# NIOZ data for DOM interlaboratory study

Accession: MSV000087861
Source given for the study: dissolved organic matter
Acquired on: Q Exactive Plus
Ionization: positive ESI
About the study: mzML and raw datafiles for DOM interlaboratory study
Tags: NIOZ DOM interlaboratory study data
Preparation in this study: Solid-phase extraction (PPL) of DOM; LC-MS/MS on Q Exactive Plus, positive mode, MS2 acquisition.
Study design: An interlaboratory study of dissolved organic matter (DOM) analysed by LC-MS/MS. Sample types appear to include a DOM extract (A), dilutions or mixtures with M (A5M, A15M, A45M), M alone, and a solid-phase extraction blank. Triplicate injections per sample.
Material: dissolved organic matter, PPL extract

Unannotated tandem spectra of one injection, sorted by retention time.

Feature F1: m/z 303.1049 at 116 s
303.1037: 100.0
285.1507: 2.0
285.1217: 2.8
271.1302: 1.4
207.0181: 2.7
203.1096: 1.3
180.1016: 1.5
152.0705: 1.9
136.0757: 1.3
135.0440: 1.5
116.0705: 1.4
110.0717: 1.6
109.0649: 1.3
86.0969: 1.5
84.0449: 1.8
83.0495: 1.4
70.0659: 1.4
56.9656: 1.3

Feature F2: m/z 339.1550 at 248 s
339.1523: 100.0
321.1418: 40.5
321.0989: 19.3
307.1726: 15.8
307.1285: 41.5
293.1052: 14.6
289.1172: 14.8
279.1310: 17.5
275.1263: 18.1
275.0942: 15.6
247.0942: 14.6
233.0793: 16.0
210.1600: 24.7
208.0970: 17.3
201.0909: 16.2
189.0909: 15.6
187.0757: 15.6
142.0974: 18.5

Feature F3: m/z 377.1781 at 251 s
377.1741: 100.0
359.1599: 10.8
359.1117: 9.9
345.1431: 9.5
345.1031: 4.8
331.1186: 8.8
317.1071: 5.0
313.1451: 4.9
303.1276: 4.1
299.0924: 5.5
285.1132: 5.0
271.1331: 4.5
271.0972: 5.4
243.1010: 4.7
227.1070: 4.3
215.1068: 4.2
201.0911: 4.8
199.1118: 5.3

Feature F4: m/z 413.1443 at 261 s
395.1349: 100.0
381.1187: 62.3
377.1245: 51.0
367.1390: 51.8
349.1306: 61.5
335.1153: 58.3
331.1172: 67.8
317.1012: 66.0
289.1040: 63.7
275.0920: 44.9
271.0964: 67.7
231.1010: 54.0
217.0856: 55.0
201.0908: 53.3
189.0907: 57.3
185.0962: 44.7
109.0650: 46.2
86.0969: 59.5

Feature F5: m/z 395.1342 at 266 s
395.1349: 100.0
377.1660: 16.5
377.1221: 29.9
363.1580: 19.2
363.1145: 19.7
349.1283: 20.9
335.1139: 16.0
331.1184: 19.0
321.1438: 14.5
317.1043: 20.1
303.1252: 16.5
299.0917: 15.3
289.1079: 16.4
285.1128: 15.7
271.0972: 15.8
243.1003: 13.3
201.0909: 14.8
72.0813: 18.8

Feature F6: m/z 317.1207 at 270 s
317.1205: 100.0
299.1322: 2.9
271.1339: 4.5
271.0978: 2.4
257.1183: 2.6
243.1364: 2.1
243.0994: 2.8
229.1205: 2.3
229.0850: 2.6
215.1061: 2.5
213.0907: 2.1
211.1121: 2.5
183.1172: 2.3
157.1013: 2.2
121.0650: 2.3
107.0861: 2.5
95.0860: 3.0
81.0705: 3.4

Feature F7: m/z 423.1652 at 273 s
423.1702: 100.0
405.1659: 35.6
405.1194: 25.3
391.1516: 32.2
387.1472: 20.1
377.1703: 15.6
377.1187: 17.5
373.1369: 17.1
359.1544: 19.3
359.1090: 17.1
345.0974: 18.6
331.1218: 16.6
317.1037: 18.5
313.1081: 17.4
299.1278: 17.8
299.0913: 15.7
243.1013: 16.8
225.0919: 15.9

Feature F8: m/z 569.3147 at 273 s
569.3129: 100.0
551.2130: 6.8
519.1644: 5.1
141.0549: 5.0
125.0598: 4.8
121.0652: 4.5
119.0858: 4.9
116.0711: 5.6
111.0444: 6.8
109.0651: 4.8
97.0289: 4.5
95.0495: 8.9
86.0971: 9.6
84.0812: 4.4
83.0497: 5.9
81.0341: 4.9
72.0815: 7.3
70.0659: 8.3

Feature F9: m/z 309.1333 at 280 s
291.1259: 95.1
277.1176: 100.0
273.1126: 37.6
263.1258: 52.8
263.0876: 39.7
249.1153: 43.4
245.1167: 69.1
231.0985: 65.5
217.1214: 51.6
217.0851: 55.5
203.1069: 81.7
203.0698: 46.2
189.0908: 67.9
177.0908: 36.0
175.1120: 45.9
175.0755: 47.7
161.0964: 43.3
147.0806: 44.9

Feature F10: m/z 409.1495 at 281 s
409.1505: 100.0
391.1440: 27.5
377.1312: 24.4
373.1318: 12.9
363.1467: 14.6
359.1155: 13.0
349.1336: 14.9
345.1353: 21.7
331.1214: 20.3
327.1235: 13.8
313.1078: 14.4
303.1245: 14.3
285.1124: 17.9
257.1174: 13.5
231.1002: 11.8
229.0863: 11.3
215.1069: 12.5
213.0916: 11.2

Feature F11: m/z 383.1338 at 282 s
365.1183: 90.6
351.1116: 61.7
347.1116: 61.6
337.1295: 100.0
333.0983: 57.1
319.1186: 80.5
305.1032: 70.7
287.0911: 63.1
277.1076: 62.2
259.0964: 85.5
245.1162: 56.3
245.0790: 69.5
231.1009: 66.5
217.0859: 56.0
215.1071: 49.3
213.0921: 54.2
187.0754: 55.6
173.0962: 62.6

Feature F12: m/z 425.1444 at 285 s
407.1765: 96.3
407.1273: 92.4
393.1184: 99.9
389.1666: 75.7
379.1382: 98.0
365.1301: 67.3
361.1263: 78.5
347.1106: 90.3
329.1011: 87.9
319.1190: 82.3
315.1238: 77.9
301.1075: 100.0
273.1125: 66.8
269.1169: 67.5
257.1171: 73.6
255.1015: 81.8
213.0913: 70.8
83.0497: 69.7

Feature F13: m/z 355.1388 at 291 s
337.1261: 79.2
323.1218: 81.9
319.1179: 65.5
309.1360: 58.8
305.1041: 54.6
291.1239: 89.2
277.1058: 89.1
273.1124: 51.9
259.0965: 73.7
249.1100: 55.1
245.1163: 62.4
231.1008: 100.0
217.0855: 76.7
203.1068: 64.3
189.0909: 72.7
187.1122: 53.0
173.0959: 52.9
161.0960: 60.3

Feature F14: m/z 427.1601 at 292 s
409.1577: 85.6
395.1404: 65.3
391.1413: 57.4
377.1280: 57.4
363.1512: 72.1
349.1305: 100.0
331.1180: 82.9
317.1023: 56.4
313.1066: 69.4
303.1229: 65.8
271.0960: 59.7
243.1014: 62.9
229.0862: 53.0
215.1072: 61.6
201.0905: 61.4
175.0748: 70.4
163.0752: 52.8
125.0597: 50.9

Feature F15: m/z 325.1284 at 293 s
325.1245: 100.0
307.1171: 44.5
293.1035: 17.6
279.1206: 24.7
265.1072: 27.5
261.1111: 25.8
247.0945: 37.5
233.1151: 23.1
229.0859: 20.2
219.1011: 41.2
205.0850: 25.1
201.0908: 26.5
191.1066: 24.5
187.0751: 21.9
177.0909: 21.8
173.0959: 19.0
161.0957: 19.1
159.0806: 19.5

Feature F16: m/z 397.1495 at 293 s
397.1473: 100.0
379.1416: 38.9
365.1339: 30.8
361.1275: 20.5
351.1474: 18.3
347.1147: 17.8
337.1294: 24.8
333.1365: 28.4
319.1169: 31.7
305.1039: 22.2
301.1077: 32.9
291.1215: 24.0
273.1118: 23.8
259.0938: 23.3
255.1005: 20.8
245.1173: 18.4
231.1019: 21.4
227.1079: 22.7

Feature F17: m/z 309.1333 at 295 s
309.1364: 100.0
291.1241: 41.0
277.1156: 25.9
277.0715: 21.5
263.1292: 31.5
249.1134: 22.0
245.1165: 29.6
231.1002: 34.7
217.1206: 24.5
217.0842: 22.3
203.1064: 42.4
203.0700: 25.1
189.0909: 34.9
175.1116: 24.8
175.0750: 28.9
161.0964: 27.1
133.1012: 20.3
119.0858: 22.9

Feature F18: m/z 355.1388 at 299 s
337.1316: 76.2
323.1181: 60.7
319.1172: 55.0
309.1361: 54.3
305.0997: 58.7
291.1233: 65.8
277.1080: 89.2
259.0956: 74.8
249.1106: 53.4
245.1171: 52.7
245.0799: 52.1
231.1015: 100.0
217.0863: 71.8
203.1072: 70.6
191.1065: 51.8
189.0912: 57.3
161.0963: 54.0
119.0855: 52.0

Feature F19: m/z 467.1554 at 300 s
449.1917: 71.9
449.1364: 100.0
435.1273: 96.4
417.1181: 54.7
389.1262: 97.4
371.1118: 78.5
361.1299: 66.7
357.1351: 64.9
343.1190: 71.5
329.1034: 62.9
311.0918: 63.4
297.1123: 67.3
283.0960: 66.3
255.1014: 53.7
243.1012: 58.8
241.1226: 53.5
213.0915: 59.6
83.0497: 63.6

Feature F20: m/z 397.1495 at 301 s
397.1480: 100.0
379.1400: 36.4
365.1306: 25.7
347.1135: 19.5
333.1345: 20.8
319.1192: 29.0
301.1074: 26.2
291.1226: 21.5
287.1235: 18.7
287.0906: 20.3
273.1122: 29.4
259.0956: 26.4
255.1023: 24.5
245.1165: 20.3
231.1015: 24.3
215.1067: 19.8
189.0909: 20.6
138.0549: 18.9

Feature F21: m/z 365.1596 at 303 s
365.1628: 100.0
347.1523: 44.0
347.1135: 28.1
333.1432: 26.8
319.1197: 20.7
301.1441: 29.5
301.1084: 26.0
287.1288: 27.3
287.0920: 23.7
273.1132: 21.3
259.1314: 22.5
259.0968: 24.4
245.1166: 22.4
241.1225: 25.1
231.1003: 24.6
227.1072: 23.5
217.0865: 21.6
189.0910: 21.2

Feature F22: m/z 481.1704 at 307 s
481.1697: 100.0
463.1647: 21.6
449.1522: 13.0
435.1671: 9.7
431.1376: 9.9
403.1408: 10.2
371.1130: 9.4
357.1336: 8.7
343.1184: 8.6
325.1065: 11.0
283.1318: 8.2
269.1172: 8.9
205.0862: 9.0
151.0748: 8.8
123.0810: 8.4
109.0651: 8.7
95.0495: 9.3
83.0496: 9.8

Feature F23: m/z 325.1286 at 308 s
325.1267: 100.0
307.1185: 28.1
293.1050: 16.4
279.1238: 19.4
265.1038: 21.1
261.1118: 19.3
247.0953: 33.3
233.1161: 17.0
219.1008: 29.6
205.0856: 26.1
203.1069: 16.6
201.0906: 21.7
191.1067: 18.4
187.0755: 17.0
177.0910: 19.5
173.0959: 21.9
163.0754: 16.9
159.0804: 19.5

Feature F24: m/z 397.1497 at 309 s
397.1463: 100.0
379.1402: 36.3
365.1280: 22.5
347.1121: 23.9
337.1305: 29.2
333.1335: 28.5
319.1188: 35.8
287.1276: 26.9
273.1108: 35.6
259.0955: 24.4
245.1164: 28.2
231.1011: 25.2
227.1075: 24.7
217.0861: 28.1
215.1066: 22.5
213.0916: 27.3
203.1076: 24.0
201.0911: 23.3

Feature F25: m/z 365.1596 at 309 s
365.1628: 100.0
347.1500: 34.8
347.1104: 22.1
333.1425: 29.3
333.1031: 18.7
319.1559: 21.7
319.1182: 23.7
305.1389: 19.3
301.1439: 25.2
301.1093: 20.7
287.1281: 27.7
287.0918: 21.1
273.1134: 22.2
259.1335: 19.8
241.1228: 19.0
231.0999: 21.8
227.1068: 22.6
215.1068: 18.4

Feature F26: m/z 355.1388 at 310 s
337.1257: 75.5
323.1143: 67.7
319.1178: 59.2
309.1362: 56.7
295.1210: 50.3
291.1234: 67.8
277.1058: 83.7
259.0963: 82.5
249.1091: 50.1
245.1166: 52.8
235.0937: 52.3
231.1019: 100.0
217.0857: 84.3
203.1069: 63.3
189.0909: 79.8
175.0751: 59.4
173.0964: 53.0
109.0652: 55.0

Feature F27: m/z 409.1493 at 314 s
409.1476: 100.0
391.1349: 18.2
377.1255: 16.7
363.1449: 14.4
349.1300: 14.0
345.1329: 13.0
331.1193: 13.1
313.1070: 11.6
303.1235: 13.3
299.1283: 10.7
285.1118: 14.6
271.1326: 11.8
271.0970: 11.4
257.1159: 13.7
243.1022: 13.2
239.1071: 11.9
227.1063: 10.5
201.0907: 10.9

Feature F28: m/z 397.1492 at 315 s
397.1463: 100.0
379.1395: 29.7
365.1288: 27.5
351.1487: 20.9
347.1111: 17.6
337.1297: 22.1
333.1334: 17.0
319.1173: 31.2
315.1230: 18.0
301.1425: 16.3
301.1072: 27.9
273.1125: 27.3
259.0962: 22.7
231.1004: 23.2
217.0858: 18.1
213.0912: 21.9
203.1066: 20.5
173.0963: 16.3

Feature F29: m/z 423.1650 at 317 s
423.1671: 100.0
405.1562: 42.2
391.1458: 27.6
387.1434: 21.2
377.1638: 17.5
363.1483: 14.9
359.1491: 18.8
345.1349: 23.1
331.1206: 16.6
327.1237: 16.4
317.1344: 14.8
299.1283: 25.2
285.1133: 17.9
271.1344: 16.5
257.1174: 15.7
253.1225: 14.8
243.1011: 15.8
83.0496: 15.2

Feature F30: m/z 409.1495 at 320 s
409.1475: 100.0
391.1372: 18.1
377.1271: 19.9
373.1270: 9.9
363.1435: 11.5
349.1324: 12.5
345.1331: 12.9
331.1182: 19.2
303.1227: 10.9
299.1274: 9.0
285.1120: 15.3
271.0963: 13.5
257.1163: 10.8
243.1009: 12.3
229.1218: 11.0
225.0912: 11.1
171.1168: 10.0
135.0803: 10.0

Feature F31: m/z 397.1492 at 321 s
397.1458: 100.0
379.1349: 18.6
365.1295: 16.0
351.1457: 13.1
347.1143: 12.6
337.1300: 15.3
319.1180: 19.1
301.1072: 17.4
291.1204: 17.8
273.1125: 26.7
259.0964: 18.1
245.1160: 15.9
231.1014: 18.3
229.1226: 13.4
217.1224: 12.6
213.0913: 15.6
203.1064: 12.7
201.0916: 13.4

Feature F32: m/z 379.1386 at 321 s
379.1374: 100.0
361.1258: 16.8
347.1187: 15.0
333.1341: 15.6
319.1204: 11.8
315.1593: 12.8
315.1226: 11.6
301.1064: 15.2
287.1277: 11.7
273.1125: 16.2
259.0962: 11.6
255.1376: 10.6
255.1014: 13.0
245.1162: 10.3
241.1217: 12.6
231.1011: 10.9
227.1065: 12.2
213.0910: 11.3

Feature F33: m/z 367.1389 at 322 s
367.1359: 100.0
349.1671: 16.0
349.1270: 23.7
335.1147: 19.8
321.1334: 21.2
307.1195: 18.0
303.1225: 17.3
289.1064: 34.6
261.1113: 20.5
247.0958: 19.9
243.1389: 16.2
243.1010: 23.2
229.1222: 18.1
229.0860: 21.3
219.1005: 16.7
215.1059: 20.9
201.0913: 19.0
173.0958: 17.0

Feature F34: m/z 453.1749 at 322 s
435.1732: 92.2
421.1541: 57.8
417.1555: 52.7
403.1418: 53.1
393.1577: 52.2
389.1614: 73.0
375.1470: 100.0
371.1508: 65.1
357.1340: 72.1
329.1383: 60.4
315.1233: 61.4
311.1280: 65.7
301.1084: 57.6
297.1120: 62.8
273.1118: 60.0
269.1174: 56.9
213.0906: 51.2
83.0498: 56.4

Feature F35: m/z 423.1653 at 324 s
405.1573: 100.0
391.1469: 58.4
387.1437: 53.0
377.1661: 46.9
363.1460: 56.0
359.1508: 48.6
345.1343: 77.6
327.1230: 65.5
317.1397: 46.7
313.1072: 56.8
303.1243: 54.5
299.1279: 65.0
285.1123: 48.7
281.1166: 44.4
271.1325: 47.6
257.1175: 58.9
253.1234: 48.4
83.0497: 44.9

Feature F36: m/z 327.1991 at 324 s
327.1978: 100.0
309.1877: 36.9
249.1112: 30.5
241.1245: 25.0
239.1092: 24.8
231.1021: 27.1
217.0859: 30.1
203.1066: 27.0
189.0908: 28.8
173.0628: 32.4
145.1013: 33.9
141.0371: 54.8
119.0859: 34.4
107.0858: 25.3
105.0701: 28.5
97.0110: 26.2
95.0859: 26.7
81.0704: 29.8

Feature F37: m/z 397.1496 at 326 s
397.1462: 100.0
379.1350: 25.7
365.1262: 17.5
347.1111: 19.4
319.1186: 29.7
301.1063: 20.3
273.1124: 29.7
259.0966: 19.6
241.0869: 17.9
231.0999: 20.9
229.1226: 18.9
227.1066: 17.8
217.0863: 23.4
215.1072: 20.2
213.0920: 16.9
199.1121: 16.8
189.0915: 17.3
173.0965: 19.5

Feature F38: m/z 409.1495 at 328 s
409.1464: 100.0
391.1345: 21.1
377.1237: 12.8
363.1440: 11.7
359.1093: 10.6
349.1286: 13.6
345.1316: 15.2
331.1168: 19.1
317.1026: 9.6
313.1054: 11.8
303.1218: 14.1
299.1268: 9.7
285.1113: 18.8
271.1309: 12.6
271.0975: 12.5
257.1161: 12.0
243.1021: 12.2
215.1064: 11.2

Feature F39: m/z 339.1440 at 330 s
339.1426: 100.0
321.1329: 29.5
307.1225: 22.2
279.1239: 31.6
275.1281: 22.5
261.1124: 41.6
247.0943: 24.3
243.1013: 26.2
233.1166: 34.0
219.1012: 53.2
215.1067: 31.3
205.1222: 31.9
205.0856: 34.4
201.0910: 32.5
191.1062: 25.2
187.1121: 23.6
173.0963: 43.5
145.1014: 24.5

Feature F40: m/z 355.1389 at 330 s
337.1274: 59.3
323.1102: 52.1
277.1071: 95.3
263.0883: 58.8
259.0966: 77.8
249.1105: 62.5
245.0804: 51.0
231.1015: 100.0
217.0864: 80.0
203.0709: 48.1
189.0911: 65.3
187.1116: 56.2
177.0911: 52.7
175.0759: 53.3
173.0967: 52.9
161.0961: 51.0
123.0806: 47.6
119.0859: 51.4

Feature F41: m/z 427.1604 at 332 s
395.1363: 76.0
363.1454: 79.8
349.1293: 96.3
331.1176: 88.0
317.1034: 78.2
303.1234: 71.2
289.1070: 100.0
285.1115: 77.7
257.1170: 74.2
243.1012: 70.7
229.1223: 71.3
217.0861: 68.5
201.0914: 86.5
185.0963: 68.0
163.0755: 71.3
135.0805: 78.6
109.0653: 74.5
86.0970: 73.3

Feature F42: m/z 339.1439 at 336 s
339.1419: 100.0
321.1340: 30.9
289.1082: 19.6
279.1245: 25.2
275.1281: 24.6
261.1111: 39.3
247.0951: 20.9
243.1015: 22.5
233.1165: 32.7
219.1007: 27.5
215.1068: 25.4
205.1224: 19.8
205.0852: 19.2
201.0911: 27.3
187.1118: 19.3
177.0910: 19.5
175.1115: 18.6
173.0962: 29.2

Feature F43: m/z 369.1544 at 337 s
369.1529: 100.0
351.2263: 39.3
351.1419: 38.8
337.1290: 32.1
319.1163: 37.6
291.1221: 51.8
273.1128: 37.1
259.0970: 34.2
245.1171: 41.2
231.1011: 45.9
217.1219: 39.8
217.0865: 37.4
213.0918: 29.0
203.1065: 36.3
189.0916: 35.1
175.0753: 34.6
173.0958: 29.0
159.0807: 29.8

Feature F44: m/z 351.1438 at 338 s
351.1426: 100.0
333.1335: 27.3
319.1208: 15.2
305.1381: 20.9
291.1236: 21.6
287.1275: 23.7
273.1123: 25.8
259.1324: 17.2
259.0968: 14.4
245.1167: 29.3
231.1014: 21.9
227.1068: 20.6
213.0909: 16.6
203.1068: 16.9
199.1121: 14.5
189.0907: 14.5
173.0965: 16.0
145.1013: 15.9

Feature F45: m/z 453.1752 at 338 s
435.1695: 100.0
421.1536: 76.9
417.1531: 58.7
407.1734: 54.1
389.1593: 52.9
386.9991: 54.1
375.1458: 55.4
361.1311: 51.4
357.1342: 64.5
329.1386: 73.4
315.1236: 53.6
311.1269: 57.1
297.1115: 59.2
273.1123: 56.6
167.0702: 55.8
127.0393: 79.7
109.0650: 54.8
81.0340: 74.5

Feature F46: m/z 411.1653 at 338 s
393.1594: 100.0
379.1461: 74.8
375.1432: 62.2
361.1308: 71.4
347.1493: 83.0
333.1332: 80.1
315.1222: 92.9
287.1273: 83.0
273.1119: 99.7
269.1174: 77.0
259.0966: 62.0
255.1011: 76.9
245.1169: 76.4
231.1012: 64.3
227.1062: 66.9
217.0857: 60.9
213.0912: 66.8
109.0651: 61.5

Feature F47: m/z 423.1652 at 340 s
423.1635: 100.0
405.1532: 16.9
391.1461: 14.9
373.1295: 13.5
363.1457: 16.0
359.1487: 15.4
345.1334: 20.5
331.1187: 11.9
327.1227: 20.1
317.1382: 14.8
299.1273: 15.4
285.1118: 14.2
281.1166: 11.9
271.0968: 12.4
257.1159: 11.9
243.1008: 12.7
239.1081: 14.4
201.0906: 11.8

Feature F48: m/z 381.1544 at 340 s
381.1531: 100.0
363.1439: 34.8
349.1309: 25.1
335.1496: 20.0
331.1179: 19.5
317.1379: 25.6
303.1231: 25.3
285.1117: 22.1
275.1270: 20.1
257.1164: 26.7
243.1013: 20.5
231.1006: 16.8
229.1225: 21.1
229.0862: 17.0
215.1063: 21.7
201.0907: 20.0
173.0965: 20.3
83.0498: 17.0

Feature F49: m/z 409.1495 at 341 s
409.1464: 100.0
391.2565: 11.7
391.1847: 11.0
391.1340: 16.2
377.1246: 16.2
363.1425: 11.3
349.1283: 10.9
345.1697: 9.6
345.1326: 11.8
331.1161: 18.1
317.1397: 10.0
303.1221: 12.8
289.1066: 11.6
285.1105: 11.2
271.0955: 14.3
257.1163: 10.4
243.1023: 12.7
215.1058: 12.3

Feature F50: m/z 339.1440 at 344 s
339.1417: 100.0
321.1338: 33.6
307.1188: 23.8
293.1395: 26.5
279.1237: 28.0
275.1277: 26.3
261.1123: 43.7
247.0949: 22.0
243.1021: 24.4
233.1165: 40.8
233.0799: 22.2
219.1003: 29.4
215.1073: 33.7
205.0857: 22.8
201.0912: 26.4
173.0962: 33.9
161.0963: 21.1
159.0803: 24.2

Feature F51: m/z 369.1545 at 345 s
369.1583: 100.0
351.1439: 31.6
337.1375: 48.3
319.1183: 31.2
309.1447: 51.1
291.1241: 54.9
277.1147: 51.5
273.1119: 44.5
259.0966: 38.5
245.1166: 48.6
231.1013: 56.3
217.0844: 32.9
213.0917: 43.1
203.1062: 36.5
189.0908: 43.1
173.0960: 33.0
161.0966: 31.6
121.0648: 32.1

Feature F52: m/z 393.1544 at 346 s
393.1529: 100.0
375.1418: 19.1
361.1316: 15.7
347.1491: 10.8
333.1337: 15.7
329.1376: 13.1
315.1229: 15.3
301.1432: 11.7
301.1076: 10.5
287.1274: 14.1
283.1324: 9.6
273.1120: 12.5
269.1173: 14.6
255.1017: 12.7
241.1214: 11.3
231.1006: 11.8
227.1071: 12.5
157.1011: 10.1

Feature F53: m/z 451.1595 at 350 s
451.1552: 100.0
433.1904: 6.1
433.1411: 7.5
419.1308: 15.0
405.1539: 9.2
401.1215: 6.3
391.1341: 7.2
387.1425: 6.3
373.1261: 8.8
355.1536: 6.9
345.1313: 9.1
327.1205: 10.4
313.1051: 7.9
285.1115: 7.8
267.1004: 6.3
257.1171: 6.5
253.1211: 6.2
243.1000: 6.3

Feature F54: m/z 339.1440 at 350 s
339.1423: 100.0
321.1330: 33.1
307.1185: 28.0
293.1392: 25.4
289.1069: 27.0
279.1233: 34.0
275.1274: 27.1
261.1123: 47.8
247.0952: 27.9
243.1019: 31.0
233.1162: 39.2
219.1008: 36.3
215.1069: 33.8
205.0852: 23.6
201.0910: 36.3
189.0915: 23.4
173.0960: 37.5
159.0805: 24.0

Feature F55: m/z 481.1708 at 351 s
481.1646: 100.0
449.1442: 9.8
421.1453: 7.6
417.1560: 8.8
403.1335: 12.6
375.1433: 8.4
357.1322: 9.8
343.1157: 7.7
297.1114: 6.7
276.9703: 10.1
257.1165: 7.0
255.1004: 7.3
241.1216: 7.0
215.1055: 7.1
213.0901: 6.6
137.0591: 7.1
109.0646: 10.0
83.0494: 7.6

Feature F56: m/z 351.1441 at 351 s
351.1427: 100.0
333.1335: 25.3
319.1158: 16.7
305.1383: 24.4
291.1234: 23.2
287.1277: 22.5
273.1124: 25.7
259.1331: 15.9
245.1166: 25.9
241.1221: 14.8
231.1011: 20.8
227.1065: 19.5
217.1226: 15.0
213.0911: 17.8
189.0912: 15.2
173.0963: 16.7
157.1013: 14.6
145.1015: 15.1

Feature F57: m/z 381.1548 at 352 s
381.1529: 100.0
363.1451: 15.6
349.1307: 11.8
335.1506: 9.6
331.1182: 11.9
317.1392: 10.8
303.1228: 18.9
275.1283: 12.6
271.0965: 9.3
261.1121: 10.4
257.1171: 15.7
243.1013: 14.1
229.1229: 11.0
215.1066: 14.2
201.0913: 9.7
187.1119: 9.0
159.0802: 9.6
109.0651: 9.1

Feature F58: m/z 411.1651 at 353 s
411.1699: 100.0
393.1533: 28.3
379.1407: 25.2
361.1276: 30.2
333.1341: 33.9
315.1222: 23.4
301.1067: 23.0
287.1275: 26.9
273.1118: 27.2
259.0960: 20.9
255.1013: 25.3
245.1180: 22.6
245.0800: 23.4
231.1007: 27.3
227.1076: 29.0
217.0867: 24.7
213.0920: 23.6
83.0496: 22.6

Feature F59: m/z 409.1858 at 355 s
409.1839: 100.0
391.1815: 62.5
391.1325: 97.5
377.1206: 72.5
363.1411: 68.9
349.1284: 75.5
331.1524: 65.5
331.1182: 73.1
313.1420: 62.8
303.1212: 78.7
289.1055: 81.3
285.1108: 76.7
271.1286: 62.0
271.0991: 66.7
257.1159: 71.2
243.1019: 83.0
229.1228: 71.2
227.1069: 61.7

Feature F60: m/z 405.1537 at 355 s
389.1627: 100.0
375.1487: 73.3
371.1472: 45.6
361.1650: 64.2
347.1499: 54.5
343.1544: 75.8
329.1392: 70.3
315.1240: 49.8
301.1432: 63.0
301.1084: 48.7
287.0917: 45.0
283.1326: 68.5
269.1170: 64.0
255.1018: 59.2
241.1221: 69.1
241.0862: 50.1
227.1071: 46.9
211.1113: 49.7
